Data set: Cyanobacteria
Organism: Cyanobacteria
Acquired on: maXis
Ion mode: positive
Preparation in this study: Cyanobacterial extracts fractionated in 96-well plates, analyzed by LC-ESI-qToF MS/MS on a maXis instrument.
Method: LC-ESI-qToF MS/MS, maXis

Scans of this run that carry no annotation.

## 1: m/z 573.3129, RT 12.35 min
x=108.081 y=291
x=177.053 y=321
x=226.952 y=476
x=229.854 y=250
x=255.234 y=309
x=265.967 y=321
x=293.206 y=309
x=296.296 y=256
x=323.259 y=273
x=327.254 y=268
x=367.750 y=250
x=369.053 y=256
x=375.303 y=273
x=376.039 y=256
x=441.272 y=333
x=469.133 y=261
x=502.505 y=321
x=528.860 y=256
x=570.319 y=999
x=571.012 y=303
x=571.312 y=261
x=571.498 y=577

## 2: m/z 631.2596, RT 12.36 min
x=108.079 y=111
x=150.126 y=202
x=158.964 y=603
x=226.951 y=896
x=247.082 y=122
x=258.164 y=105
x=284.264 y=120
x=290.206 y=101
x=309.241 y=164
x=310.242 y=109
x=362.927 y=263
x=430.915 y=553
x=447.942 y=103
x=498.902 y=248
x=563.465 y=999
x=564.469 y=511
x=565.464 y=154
x=599.394 y=105
x=600.842 y=103
x=628.378 y=204
x=629.380 y=151
x=629.472 y=191

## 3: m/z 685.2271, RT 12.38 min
x=150.130 y=90
x=171.065 y=104
x=213.952 y=82
x=223.172 y=88
x=226.953 y=163
x=230.107 y=90
x=294.951 y=95
x=328.926 y=95
x=347.216 y=80
x=369.198 y=97
x=379.918 y=99
x=383.177 y=86
x=385.182 y=82
x=401.832 y=99
x=429.096 y=104
x=437.254 y=80
x=447.900 y=90
x=478.872 y=82
x=522.588 y=130
x=537.439 y=82
x=683.430 y=999
x=685.221 y=91

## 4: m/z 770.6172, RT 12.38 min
x=158.965 y=276
x=226.953 y=999
x=228.959 y=82
x=230.978 y=68
x=243.948 y=74
x=248.877 y=87
x=257.101 y=193
x=270.317 y=73
x=295.019 y=88
x=301.705 y=76
x=311.286 y=90
x=362.924 y=437
x=430.912 y=226
x=486.396 y=79
x=498.901 y=282
x=500.154 y=71
x=506.579 y=70
x=566.887 y=140
x=634.873 y=299
x=649.713 y=87
x=701.405 y=103
x=766.525 y=74

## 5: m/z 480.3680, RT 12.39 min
x=103.094 y=80
x=111.118 y=87
x=209.042 y=131
x=226.954 y=83
x=228.234 y=312
x=229.234 y=131
x=241.273 y=160
x=242.280 y=82
x=254.280 y=140
x=255.291 y=158
x=256.264 y=999
x=257.270 y=177
x=282.310 y=108
x=284.293 y=114
x=285.294 y=89
x=342.831 y=85
x=356.863 y=96
x=441.298 y=273
x=458.469 y=94
x=464.512 y=122
x=465.531 y=91
x=478.534 y=130

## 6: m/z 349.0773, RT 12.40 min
x=129.991 y=396
x=218.167 y=362
x=276.979 y=370
x=279.911 y=362
x=280.114 y=327
x=347.132 y=999
x=347.172 y=310

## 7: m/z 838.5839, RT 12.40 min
x=150.138 y=58
x=156.986 y=65
x=158.966 y=228
x=226.951 y=999
x=294.939 y=214
x=297.231 y=58
x=362.928 y=137
x=430.909 y=172
x=431.939 y=69
x=498.902 y=114
x=501.993 y=58
x=537.904 y=60
x=563.467 y=81
x=564.469 y=72
x=566.889 y=146
x=568.886 y=69
x=634.870 y=102
x=702.854 y=247
x=770.851 y=130
x=771.482 y=82
x=772.487 y=71
x=835.529 y=74

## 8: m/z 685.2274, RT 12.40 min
x=97.068 y=76
x=151.132 y=57
x=170.092 y=60
x=207.097 y=56
x=208.135 y=61
x=226.955 y=177
x=256.960 y=61
x=265.966 y=72
x=289.179 y=61
x=309.238 y=64
x=311.285 y=61
x=345.179 y=79
x=362.945 y=63
x=430.919 y=63
x=465.273 y=60
x=471.103 y=57
x=485.921 y=97
x=527.281 y=65
x=559.293 y=57
x=596.623 y=60
x=620.833 y=75
x=683.433 y=999

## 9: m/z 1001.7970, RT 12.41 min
x=122.094 y=62
x=158.970 y=51
x=226.950 y=251
x=265.960 y=95
x=362.924 y=109
x=430.911 y=105
x=457.285 y=54
x=466.534 y=291
x=467.534 y=101
x=468.540 y=73
x=520.536 y=78
x=522.162 y=69
x=522.596 y=999
x=523.598 y=452
x=524.598 y=106
x=525.610 y=70
x=563.465 y=67
x=646.773 y=57
x=728.907 y=57
x=825.739 y=54
x=848.482 y=52
x=998.704 y=87

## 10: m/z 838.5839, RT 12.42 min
x=158.964 y=131
x=226.951 y=999
x=227.958 y=107
x=265.963 y=85
x=270.974 y=93
x=271.079 y=65
x=294.945 y=97
x=297.238 y=68
x=300.969 y=99
x=302.154 y=71
x=362.927 y=224
x=430.915 y=349
x=436.937 y=67
x=449.177 y=83
x=498.901 y=183
x=563.462 y=71
x=566.887 y=410
x=567.895 y=71
x=634.873 y=294
x=702.864 y=369
x=703.866 y=93
x=770.849 y=109

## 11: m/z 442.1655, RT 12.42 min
x=90.973 y=487
x=102.100 y=500
x=121.157 y=500
x=122.096 y=526
x=128.954 y=526
x=199.094 y=618
x=201.983 y=592
x=203.065 y=500
x=239.034 y=539
x=253.140 y=631
x=268.295 y=579
x=277.904 y=552
x=304.983 y=513
x=310.306 y=487
x=315.163 y=579
x=321.857 y=473
x=377.267 y=526
x=438.798 y=697
x=439.236 y=999
x=439.778 y=710
x=440.037 y=973
x=442.163 y=592

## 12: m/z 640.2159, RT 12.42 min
x=108.082 y=835
x=155.067 y=895
x=176.138 y=656
x=186.081 y=641
x=201.130 y=686
x=226.948 y=850
x=232.999 y=775
x=265.979 y=686
x=288.152 y=656
x=292.992 y=760
x=316.234 y=760
x=331.185 y=656
x=364.923 y=909
x=375.217 y=790
x=421.244 y=731
x=432.928 y=641
x=490.538 y=671
x=569.309 y=790
x=635.589 y=656
x=637.362 y=656
x=637.529 y=999
x=638.593 y=969
